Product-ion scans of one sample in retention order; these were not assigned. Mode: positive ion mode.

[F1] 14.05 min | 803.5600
x = 203.075 abundance = 8; x = 204.155 abundance = 4; x = 205.151 abundance = 1; x = 219.119 abundance = 100; x = 220.101 abundance = 75; x = 221.097 abundance = 18; x = 505.183 abundance = 1; x = 506.217 abundance = 1; x = 559.995 abundance = 1; x = 561.274 abundance = 2; x = 562.188 abundance = 1; x = 673.463 abundance = 1; x = 674.376 abundance = 1; x = 729.172 abundance = 3; x = 730.360 abundance = 8; x = 784.495 abundance = 4; x = 785.662 abundance = 12; x = 786.442 abundance = 27

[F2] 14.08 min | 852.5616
x = 184.231 abundance = 9; x = 325.251 abundance = 9; x = 383.090 abundance = 9; x = 412.175 abundance = 13; x = 416.156 abundance = 9; x = 439.985 abundance = 9; x = 465.846 abundance = 10; x = 477.364 abundance = 11; x = 504.541 abundance = 10; x = 534.051 abundance = 12; x = 572.085 abundance = 16; x = 585.220 abundance = 18; x = 607.235 abundance = 11; x = 634.724 abundance = 34; x = 662.483 abundance = 12; x = 672.524 abundance = 8; x = 707.708 abundance = 10; x = 716.375 abundance = 12; x = 720.583 abundance = 9; x = 731.276 abundance = 11; x = 736.565 abundance = 9; x = 738.445 abundance = 12; x = 767.474 abundance = 37; x = 778.552 abundance = 8; x = 791.503 abundance = 10; x = 792.979 abundance = 62; x = 793.835 abundance = 41; x = 794.525 abundance = 39; x = 806.548 abundance = 12; x = 810.840 abundance = 10; x = 817.505 abundance = 16; x = 820.518 abundance = 12; x = 821.787 abundance = 14; x = 833.523 abundance = 25; x = 834.830 abundance = 100; x = 835.633 abundance = 36

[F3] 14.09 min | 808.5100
x = 152.007 abundance = 23; x = 153.011 abundance = 2; x = 219.175 abundance = 14; x = 220.178 abundance = 7; x = 241.157 abundance = 13; x = 242.160 abundance = 7; x = 370.174 abundance = 51; x = 371.177 abundance = 37; x = 372.180 abundance = 4; x = 588.342 abundance = 16; x = 589.345 abundance = 40; x = 590.348 abundance = 9; x = 808.515 abundance = 100

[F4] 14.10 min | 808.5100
x = 219.123 abundance = 1; x = 241.085 abundance = 9; x = 242.099 abundance = 5; x = 370.113 abundance = 52; x = 371.103 abundance = 39; x = 372.102 abundance = 5; x = 588.313 abundance = 43; x = 589.277 abundance = 100; x = 590.248 abundance = 20

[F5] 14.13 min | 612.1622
x = 96.123 abundance = 1; x = 119.987 abundance = 1; x = 125.934 abundance = 1; x = 147.066 abundance = 2; x = 149.045 abundance = 3; x = 207.032 abundance = 7; x = 221.084 abundance = 3; x = 223.064 abundance = 75; x = 225.043 abundance = 18; x = 241.745 abundance = 2; x = 266.999 abundance = 3; x = 281.051 abundance = 73; x = 285.010 abundance = 10; x = 292.811 abundance = 2; x = 297.083 abundance = 8; x = 299.062 abundance = 49; x = 339.328 abundance = 2; x = 355.070 abundance = 100; x = 371.109 abundance = 2; x = 437.257 abundance = 2; x = 588.322 abundance = 2

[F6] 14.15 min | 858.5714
x = 184.043 abundance = 23; x = 357.084 abundance = 9; x = 377.424 abundance = 7; x = 392.134 abundance = 6; x = 422.174 abundance = 41; x = 433.332 abundance = 6; x = 440.277 abundance = 7; x = 543.455 abundance = 7; x = 593.352 abundance = 8; x = 594.470 abundance = 16; x = 602.441 abundance = 8; x = 604.343 abundance = 19; x = 622.525 abundance = 10; x = 626.442 abundance = 7; x = 640.244 abundance = 74; x = 675.624 abundance = 12; x = 676.575 abundance = 7; x = 722.347 abundance = 12; x = 732.379 abundance = 7; x = 757.942 abundance = 6; x = 766.099 abundance = 8; x = 773.369 abundance = 26; x = 776.246 abundance = 15; x = 786.771 abundance = 12; x = 795.335 abundance = 11; x = 797.866 abundance = 20; x = 798.798 abundance = 34; x = 799.570 abundance = 100; x = 800.575 abundance = 16; x = 814.077 abundance = 8; x = 815.854 abundance = 7; x = 822.494 abundance = 45; x = 826.718 abundance = 18; x = 833.705 abundance = 6; x = 840.516 abundance = 86; x = 841.475 abundance = 15

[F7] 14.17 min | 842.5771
x = 183.968 abundance = 11; x = 355.260 abundance = 5; x = 376.198 abundance = 20; x = 508.432 abundance = 15; x = 537.345 abundance = 39; x = 560.295 abundance = 7; x = 579.086 abundance = 32; x = 584.620 abundance = 9; x = 651.404 abundance = 12; x = 700.728 abundance = 7; x = 740.536 abundance = 31; x = 757.433 abundance = 100; x = 763.566 abundance = 10; x = 780.360 abundance = 9; x = 784.545 abundance = 9; x = 786.476 abundance = 24; x = 814.680 abundance = 25; x = 823.631 abundance = 14; x = 824.697 abundance = 33

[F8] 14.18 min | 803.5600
x = 98.956 abundance = 2; x = 142.885 abundance = 1; x = 184.073 abundance = 5; x = 203.143 abundance = 2; x = 213.881 abundance = 1; x = 219.174 abundance = 100; x = 220.178 abundance = 81; x = 221.181 abundance = 17; x = 246.003 abundance = 1; x = 258.854 abundance = 1; x = 270.267 abundance = 1; x = 282.197 abundance = 1; x = 286.205 abundance = 1; x = 330.327 abundance = 1; x = 369.269 abundance = 1; x = 377.359 abundance = 1; x = 425.244 abundance = 1; x = 607.422 abundance = 2; x = 636.682 abundance = 1; x = 651.015 abundance = 1; x = 700.983 abundance = 1

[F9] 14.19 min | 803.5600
x = 203.128 abundance = 6; x = 204.094 abundance = 5; x = 205.148 abundance = 1; x = 219.160 abundance = 100; x = 220.114 abundance = 76; x = 221.118 abundance = 17; x = 505.222 abundance = 1; x = 560.159 abundance = 1; x = 561.355 abundance = 4; x = 562.261 abundance = 2; x = 618.303 abundance = 1; x = 673.497 abundance = 1; x = 674.435 abundance = 1; x = 728.658 abundance = 2; x = 729.742 abundance = 4; x = 730.430 abundance = 7; x = 784.152 abundance = 2; x = 784.902 abundance = 3; x = 785.808 abundance = 12; x = 786.484 abundance = 27

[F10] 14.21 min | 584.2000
x = 163.060 abundance = 2; x = 237.079 abundance = 100; x = 238.080 abundance = 33; x = 239.076 abundance = 54; x = 311.098 abundance = 6; x = 312.098 abundance = 2; x = 313.096 abundance = 6

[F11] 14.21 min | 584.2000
x = 236.982 abundance = 20; x = 238.028 abundance = 8; x = 239.088 abundance = 13; x = 311.077 abundance = 2; x = 313.017 abundance = 3; x = 371.037 abundance = 2; x = 372.021 abundance = 2; x = 373.009 abundance = 4; x = 387.094 abundance = 1; x = 533.182 abundance = 2; x = 534.991 abundance = 100

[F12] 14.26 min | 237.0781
x = 100.057 abundance = 2; x = 104.092 abundance = 83; x = 105.096 abundance = 3; x = 113.140 abundance = 11; x = 116.143 abundance = 1; x = 121.033 abundance = 1; x = 123.051 abundance = 8; x = 124.933 abundance = 4; x = 137.067 abundance = 6; x = 138.116 abundance = 1; x = 139.131 abundance = 3; x = 140.990 abundance = 2; x = 146.010 abundance = 2; x = 151.134 abundance = 8; x = 155.188 abundance = 4; x = 159.144 abundance = 14; x = 160.919 abundance = 7; x = 163.122 abundance = 5; x = 167.042 abundance = 5; x = 171.088 abundance = 6; x = 172.092 abundance = 6; x = 175.048 abundance = 3; x = 177.181 abundance = 9; x = 179.170 abundance = 20; x = 191.041 abundance = 7; x = 192.819 abundance = 2; x = 195.246 abundance = 11; x = 196.071 abundance = 1; x = 201.222 abundance = 4; x = 207.170 abundance = 4; x = 208.206 abundance = 5; x = 209.062 abundance = 8; x = 209.931 abundance = 2; x = 219.158 abundance = 100; x = 220.046 abundance = 4; x = 223.071 abundance = 3

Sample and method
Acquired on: LTQ Velos ETD
Run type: pooled QC
Method: LC-MS/MS lipidomics positive mode
Project: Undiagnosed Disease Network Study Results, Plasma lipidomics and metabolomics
